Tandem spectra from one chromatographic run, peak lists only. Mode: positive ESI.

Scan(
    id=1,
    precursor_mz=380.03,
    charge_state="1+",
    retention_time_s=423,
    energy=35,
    msms={
    311.98: 100
}
)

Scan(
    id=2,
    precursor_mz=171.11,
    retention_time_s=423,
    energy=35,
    msms={
    72.18: 13,
    83.04: 1,
    89.20: 100,
    97.15: 2,
    99.18: 1,
    107.30: 1,
    110.97: 2,
    113.09: 1,
    115.05: 2,
    125.00: 9,
    127.16: 2,
    129.15: 3,
    135.18: 6,
    139.02: 73,
    141.15: 3,
    143.03: 7,
    150.08: 1,
    153.07: 32,
    154.02: 7
}
)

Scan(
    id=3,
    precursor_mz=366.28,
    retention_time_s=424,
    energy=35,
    msms={
    114.70: 2,
    173.16: 5,
    185.03: 2,
    186.02: 4,
    198.01: 5,
    203.07: 14,
    204.19: 12,
    219.09: 4,
    249.03: 100,
    273.85: 5,
    291.21: 4,
    292.55: 3,
    294.10: 3,
    305.22: 3,
    306.11: 11,
    319.56: 8,
    320.20: 3,
    322.17: 12,
    324.71: 3,
    332.22: 3,
    334.08: 3,
    348.01: 5
}
)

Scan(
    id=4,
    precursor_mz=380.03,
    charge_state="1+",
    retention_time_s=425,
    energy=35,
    msms={
    311.90: 100
}
)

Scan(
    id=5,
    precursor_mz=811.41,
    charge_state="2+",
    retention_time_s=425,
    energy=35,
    msms={
    665.92: 12,
    666.56: 12,
    680.09: 71,
    680.98: 15,
    722.68: 19,
    727.99: 12,
    736.31: 70,
    737.00: 100,
    787.87: 8,
    788.70: 23,
    793.18: 8,
    794.01: 9,
    801.70: 7,
    994.49: 5,
    995.48: 4,
    1065.53: 10,
    1066.53: 8,
    1164.49: 18,
    1165.55: 18,
    1166.56: 5,
    1221.59: 7,
    1222.56: 7
}
)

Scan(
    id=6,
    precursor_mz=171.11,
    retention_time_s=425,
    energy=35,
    msms={
    71.14: 1,
    72.14: 13,
    83.16: 1,
    89.13: 100,
    97.18: 1,
    99.09: 1,
    109.22: 1,
    111.22: 3,
    115.12: 2,
    125.08: 7,
    127.15: 2,
    129.27: 3,
    130.16: 1,
    135.21: 7,
    139.13: 55,
    140.97: 3,
    142.99: 5,
    150.10: 2,
    153.07: 33,
    154.13: 4
}
)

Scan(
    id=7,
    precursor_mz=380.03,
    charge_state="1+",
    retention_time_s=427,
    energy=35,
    msms={
    311.93: 100
}
)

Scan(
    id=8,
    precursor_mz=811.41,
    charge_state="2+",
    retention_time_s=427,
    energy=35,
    msms={
    666.54: 14,
    680.19: 56,
    681.06: 12,
    723.01: 20,
    727.72: 5,
    728.53: 5,
    736.75: 100,
    737.54: 31,
    788.21: 18,
    788.89: 8,
    793.63: 12,
    801.82: 3,
    994.57: 4,
    995.53: 4,
    1065.54: 5,
    1066.40: 9,
    1164.62: 12,
    1165.59: 20,
    1166.63: 7,
    1221.48: 5,
    1222.52: 7,
    1223.59: 4
}
)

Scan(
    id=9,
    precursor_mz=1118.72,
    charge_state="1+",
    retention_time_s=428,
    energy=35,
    msms={
    1027.24: 100,
    1074.54: 70
}
)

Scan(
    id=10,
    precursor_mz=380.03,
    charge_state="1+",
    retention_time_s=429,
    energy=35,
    msms={
    311.95: 100
}
)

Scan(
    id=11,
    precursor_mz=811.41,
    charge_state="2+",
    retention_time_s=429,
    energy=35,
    msms={
    666.14: 11,
    666.95: 3,
    680.16: 46,
    681.03: 14,
    722.31: 5,
    722.94: 9,
    727.86: 5,
    736.69: 100,
    737.56: 17,
    787.89: 5,
    788.61: 15,
    793.17: 6,
    802.18: 4,
    994.35: 2,
    995.52: 2,
    1065.47: 4,
    1066.47: 4,
    1164.46: 11,
    1165.55: 13,
    1166.52: 4,
    1221.62: 5,
    1222.60: 4
}
)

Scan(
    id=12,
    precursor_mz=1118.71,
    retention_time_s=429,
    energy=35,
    msms={
    648.55: 100
}
)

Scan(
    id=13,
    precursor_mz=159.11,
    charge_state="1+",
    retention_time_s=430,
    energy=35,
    msms={
    72.14: 3,
    77.10: 1,
    81.11: 2,
    97.09: 3,
    99.27: 2,
    101.30: 1,
    102.20: 2,
    103.17: 4,
    113.20: 3,
    114.14: 4,
    115.13: 6,
    116.03: 3,
    117.20: 5,
    118.15: 2,
    127.15: 6,
    131.07: 15,
    138.21: 3,
    141.06: 100,
    142.11: 19,
    159.10: 2
}
)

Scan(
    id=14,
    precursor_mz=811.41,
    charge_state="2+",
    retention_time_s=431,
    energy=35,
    msms={
    666.12: 13,
    679.79: 25,
    680.44: 44,
    681.47: 3,
    722.70: 11,
    723.44: 4,
    727.76: 4,
    736.68: 100,
    737.47: 32,
    787.86: 10,
    788.60: 17,
    793.20: 7,
    793.91: 5,
    801.72: 6,
    994.48: 4,
    1065.48: 5,
    1066.43: 5,
    1164.54: 15,
    1165.57: 13,
    1166.56: 3,
    1221.57: 7,
    1222.50: 6
}
)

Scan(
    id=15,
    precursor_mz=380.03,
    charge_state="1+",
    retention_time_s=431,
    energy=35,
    msms={
    311.96: 100
}
)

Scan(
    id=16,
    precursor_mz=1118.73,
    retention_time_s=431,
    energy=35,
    msms={
    609.61: 100,
    1060.80: 44
}
)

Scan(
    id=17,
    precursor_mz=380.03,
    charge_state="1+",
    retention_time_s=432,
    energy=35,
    msms={
    311.94: 100
}
)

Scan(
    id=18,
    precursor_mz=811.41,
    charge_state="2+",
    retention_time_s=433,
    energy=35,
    msms={
    308.25: 3,
    666.20: 11,
    667.02: 3,
    679.77: 17,
    680.49: 44,
    722.68: 12,
    723.46: 6,
    727.72: 5,
    736.71: 100,
    737.44: 27,
    788.27: 18,
    788.98: 6,
    793.43: 10,
    794.22: 4,
    802.09: 6,
    1065.50: 6,
    1066.51: 7,
    1164.47: 12,
    1165.65: 14,
    1166.56: 5,
    1221.57: 3,
    1222.53: 8
}
)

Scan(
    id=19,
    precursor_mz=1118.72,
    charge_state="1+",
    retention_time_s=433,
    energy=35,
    msms={
    355.47: 19,
    610.51: 25,
    829.96: 100
}
)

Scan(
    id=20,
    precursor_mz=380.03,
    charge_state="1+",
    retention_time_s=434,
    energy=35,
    msms={
    311.89: 100
}
)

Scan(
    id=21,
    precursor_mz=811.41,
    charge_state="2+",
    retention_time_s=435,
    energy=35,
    msms={
    666.19: 14,
    680.15: 55,
    681.04: 18,
    722.74: 14,
    723.59: 6,
    727.97: 5,
    736.32: 35,
    736.98: 100,
    788.26: 19,
    789.18: 5,
    793.29: 7,
    794.06: 7,
    801.75: 4,
    994.49: 4,
    995.46: 4,
    1065.49: 7,
    1066.59: 8,
    1164.52: 12,
    1165.56: 19,
    1166.58: 6,
    1221.55: 4,
    1222.62: 6
}
)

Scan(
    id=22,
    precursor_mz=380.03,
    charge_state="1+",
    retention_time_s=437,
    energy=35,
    msms={
    311.92: 100
}
)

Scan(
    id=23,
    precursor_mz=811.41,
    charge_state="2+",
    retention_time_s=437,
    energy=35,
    msms={
    308.21: 3,
    666.26: 13,
    680.11: 54,
    680.93: 9,
    722.68: 13,
    723.53: 3,
    727.69: 3,
    728.30: 3,
    736.62: 100,
    737.42: 20,
    788.12: 21,
    788.91: 5,
    793.50: 12,
    801.76: 5,
    994.36: 4,
    1065.47: 9,
    1066.48: 6,
    1164.50: 16,
    1165.58: 15,
    1166.62: 4,
    1221.55: 6,
    1222.57: 7
}
)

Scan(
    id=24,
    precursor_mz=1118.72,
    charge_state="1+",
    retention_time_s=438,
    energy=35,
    msms={
    756.33: 100
}
)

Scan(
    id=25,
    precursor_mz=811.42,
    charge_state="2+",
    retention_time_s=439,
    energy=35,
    msms={
    666.09: 12,
    667.08: 3,
    679.86: 22,
    680.52: 31,
    722.41: 6,
    723.10: 10,
    727.72: 4,
    736.63: 100,
    737.44: 20,
    787.90: 11,
    788.55: 11,
    793.22: 6,
    794.10: 5,
    801.82: 5,
    994.41: 5,
    1065.50: 7,
    1066.50: 4,
    1164.58: 13,
    1165.58: 11,
    1166.53: 4,
    1221.56: 6,
    1222.61: 5
}
)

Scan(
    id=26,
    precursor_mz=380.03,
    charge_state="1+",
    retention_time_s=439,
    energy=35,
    msms={
    311.95: 100
}
)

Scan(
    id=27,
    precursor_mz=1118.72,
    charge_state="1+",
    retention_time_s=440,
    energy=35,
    msms={
    339.23: 69,
    502.52: 100,
    1033.82: 59
}
)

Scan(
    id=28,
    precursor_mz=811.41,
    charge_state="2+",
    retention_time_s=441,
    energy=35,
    msms={
    666.16: 13,
    680.13: 55,
    680.98: 12,
    722.70: 13,
    723.46: 4,
    728.52: 3,
    736.71: 100,
    737.47: 25,
    788.23: 18,
    789.02: 7,
    793.23: 6,
    794.02: 9,
    801.82: 3,
    994.33: 3,
    995.42: 5,
    1065.52: 6,
    1066.47: 7,
    1164.47: 13,
    1165.48: 12,
    1166.52: 5,
    1221.66: 6,
    1222.57: 7
}
)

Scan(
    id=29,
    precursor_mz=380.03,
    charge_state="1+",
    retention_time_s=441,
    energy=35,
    msms={
    311.95: 100
}
)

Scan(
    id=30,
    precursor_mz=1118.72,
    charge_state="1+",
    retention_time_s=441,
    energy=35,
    msms={
    354.17: 33,
    1059.88: 81,
    1089.69: 100
}
)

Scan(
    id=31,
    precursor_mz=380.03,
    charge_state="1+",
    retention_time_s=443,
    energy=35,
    msms={
    311.90: 100
}
)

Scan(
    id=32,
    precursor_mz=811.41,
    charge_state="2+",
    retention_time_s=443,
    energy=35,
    msms={
    308.35: 3,
    666.11: 12,
    680.13: 50,
    680.96: 10,
    722.65: 11,
    723.51: 3,
    728.20: 4,
    736.68: 100,
    737.53: 18,
    788.18: 17,
    789.04: 5,
    793.64: 8,
    801.77: 4,
    994.45: 4,
    995.47: 3,
    1065.46: 7,
    1066.55: 6,
    1164.56: 12,
    1165.58: 13,
    1166.55: 4,
    1221.63: 6,
    1222.57: 6
}
)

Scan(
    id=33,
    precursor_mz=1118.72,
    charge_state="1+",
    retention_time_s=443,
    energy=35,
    msms={
    1006.41: 100
}
)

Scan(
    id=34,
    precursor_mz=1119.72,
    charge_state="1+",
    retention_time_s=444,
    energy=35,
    msms={
    993.06: 100
}
)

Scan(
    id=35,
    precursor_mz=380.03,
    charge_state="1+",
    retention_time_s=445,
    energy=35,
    msms={
    311.95: 100
}
)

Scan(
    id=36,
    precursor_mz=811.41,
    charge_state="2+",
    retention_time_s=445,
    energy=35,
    msms={
    665.91: 15,
    666.55: 17,
    680.08: 93,
    680.98: 16,
    722.62: 24,
    728.17: 7,
    736.31: 100,
    736.92: 100,
    737.60: 34,
    788.12: 35,
    788.97: 6,
    792.76: 6,
    793.60: 13,
    801.77: 9,
    994.41: 8,
    1065.46: 11,
    1066.55: 8,
    1164.58: 26,
    1165.56: 22,
    1166.70: 7,
    1221.50: 11,
    1222.68: 10
}
)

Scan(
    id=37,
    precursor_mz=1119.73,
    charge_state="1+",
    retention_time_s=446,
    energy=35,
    msms={
    1008.22: 80,
    1076.35: 100
}
)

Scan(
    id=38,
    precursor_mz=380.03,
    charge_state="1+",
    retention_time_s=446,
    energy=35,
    msms={
    311.96: 100
}
)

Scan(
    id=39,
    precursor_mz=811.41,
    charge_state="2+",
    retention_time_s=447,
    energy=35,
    msms={
    666.12: 14,
    666.88: 2,
    680.08: 43,
    680.95: 10,
    722.36: 5,
    723.10: 10,
    727.60: 4,
    736.61: 100,
    737.44: 16,
    788.07: 16,
    788.87: 4,
    793.17: 6,
    793.85: 5,
    801.73: 4,
    994.49: 4,
    1065.48: 7,
    1066.47: 4,
    1164.52: 16,
    1165.50: 11,
    1166.66: 3,
    1221.60: 7,
    1222.65: 5
}
)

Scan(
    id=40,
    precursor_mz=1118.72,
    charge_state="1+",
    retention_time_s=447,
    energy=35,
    msms={
    339.31: 19,
    624.14: 14,
    667.00: 20,
    768.61: 11,
    932.03: 100,
    948.78: 26,
    1008.01: 15,
    1031.50: 37
}
)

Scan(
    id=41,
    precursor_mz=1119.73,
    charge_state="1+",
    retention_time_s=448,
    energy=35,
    msms={
    609.40: 100
}
)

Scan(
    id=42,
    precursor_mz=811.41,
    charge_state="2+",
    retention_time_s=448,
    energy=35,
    msms={
    666.14: 16,
    679.82: 27,
    680.50: 52,
    722.72: 12,
    723.56: 5,
    727.54: 4,
    728.46: 4,
    736.33: 52,
    737.07: 100,
    738.01: 4,
    787.85: 8,
    788.53: 22,
    793.27: 8,
    794.11: 9,
    801.89: 7,
    1065.48: 9,
    1066.42: 5,
    1164.55: 18,
    1165.55: 12,
    1166.56: 7,
    1221.65: 8,
    1222.65: 8
}
)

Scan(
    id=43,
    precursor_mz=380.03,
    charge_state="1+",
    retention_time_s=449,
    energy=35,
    msms={
    311.98: 100
}
)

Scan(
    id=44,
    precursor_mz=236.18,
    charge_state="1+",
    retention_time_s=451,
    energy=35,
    msms={
    86.15: 100,
    87.15: 53,
    166.18: 11
}
)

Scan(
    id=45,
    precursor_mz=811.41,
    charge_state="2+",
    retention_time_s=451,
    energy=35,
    msms={
    308.23: 3,
    666.43: 17,
    680.20: 53,
    680.96: 18,
    722.73: 15,
    723.45: 7,
    727.94: 6,
    728.59: 4,
    736.76: 100,
    737.54: 33,
    788.47: 20,
    793.75: 12,
    994.40: 3,
    995.36: 4,
    1065.75: 5,
    1066.58: 5,
    1067.61: 3,
    1164.56: 10,
    1165.57: 14,
    1166.55: 4,
    1221.62: 4,
    1222.54: 7
}
)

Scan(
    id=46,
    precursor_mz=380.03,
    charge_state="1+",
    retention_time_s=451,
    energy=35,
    msms={
    311.96: 100
}
)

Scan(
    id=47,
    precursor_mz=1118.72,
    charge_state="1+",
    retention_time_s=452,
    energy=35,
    msms={
    500.34: 24,
    609.34: 30,
    927.61: 51,
    1060.23: 100
}
)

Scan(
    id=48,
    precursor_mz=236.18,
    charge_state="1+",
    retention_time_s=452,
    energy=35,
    msms={
    86.16: 100,
    87.17: 56,
    151.35: 1,
    166.09: 11,
    180.20: 1,
    218.28: 1
}
)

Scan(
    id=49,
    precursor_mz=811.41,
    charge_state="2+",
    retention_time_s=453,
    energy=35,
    msms={
    308.28: 3,
    456.20: 3,
    666.40: 17,
    680.21: 42,
    680.99: 13,
    722.78: 9,
    728.18: 9,
    736.79: 100,
    737.48: 23,
    788.39: 14,
    789.12: 9,
    793.71: 9,
    794.64: 3,
    801.89: 4,
    1065.74: 5,
    1066.59: 9,
    1164.62: 10,
    1165.59: 18,
    1166.64: 6,
    1221.54: 3,
    1222.60: 7,
    1223.68: 4
}
)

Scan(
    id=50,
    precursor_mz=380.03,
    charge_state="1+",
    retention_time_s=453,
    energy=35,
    msms={
    311.98: 100
}
)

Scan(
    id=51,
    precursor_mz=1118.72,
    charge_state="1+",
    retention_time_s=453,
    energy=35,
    msms={
    673.76: 20,
    786.27: 18,
    1030.08: 100
}
)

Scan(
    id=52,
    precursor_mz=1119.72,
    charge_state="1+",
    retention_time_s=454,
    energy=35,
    msms={
    586.79: 100,
    989.59: 70
}
)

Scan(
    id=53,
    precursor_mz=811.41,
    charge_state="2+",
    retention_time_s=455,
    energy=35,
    msms={
    666.14: 16,
    680.16: 63,
    681.03: 8,
    722.69: 14,
    723.57: 4,
    728.21: 4,
    736.62: 100,
    737.45: 24,
    787.88: 7,
    788.52: 15,
    793.18: 7,
    793.98: 6,
    801.90: 5,
    994.49: 4,
    995.43: 4,
    1065.56: 8,
    1066.54: 6,
    1164.53: 14,
    1165.60: 14,
    1166.55: 4,
    1221.64: 6,
    1222.58: 5
}
)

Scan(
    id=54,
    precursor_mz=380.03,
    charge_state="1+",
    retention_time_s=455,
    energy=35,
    msms={
    311.94: 100
}
)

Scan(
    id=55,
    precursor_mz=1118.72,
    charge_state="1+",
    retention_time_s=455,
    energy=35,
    msms={
    1008.29: 100
}
)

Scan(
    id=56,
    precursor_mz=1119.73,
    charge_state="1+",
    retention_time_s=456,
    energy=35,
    msms={
    962.65: 92,
    990.00: 100
}
)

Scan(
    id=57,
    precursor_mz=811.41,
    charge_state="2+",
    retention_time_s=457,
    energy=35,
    msms={
    666.08: 19,
    666.89: 5,
    680.10: 76,
    680.95: 16,
    722.69: 17,
    728.15: 8,
    736.35: 76,
    736.99: 100,
    737.91: 4,
    788.12: 28,
    788.97: 7,
    793.19: 12,
    794.08: 6,
    802.10: 7,
    994.46: 5,
    1065.53: 11,
    1066.62: 5,
    1164.54: 25,
    1165.59: 17,
    1166.61: 5,
    1221.56: 12,
    1222.56: 9
}
)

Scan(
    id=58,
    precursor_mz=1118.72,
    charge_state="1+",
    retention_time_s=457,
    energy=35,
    msms={
    648.43: 16,
    847.03: 100,
    1091.24: 48
}
)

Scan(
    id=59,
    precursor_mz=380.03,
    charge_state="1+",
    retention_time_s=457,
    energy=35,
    msms={
    311.97: 100,
    336.03: 1
}
)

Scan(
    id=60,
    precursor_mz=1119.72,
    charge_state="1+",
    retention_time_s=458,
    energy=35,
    msms={
    733.65: 91,
    765.77: 100,
    1030.89: 97
}
)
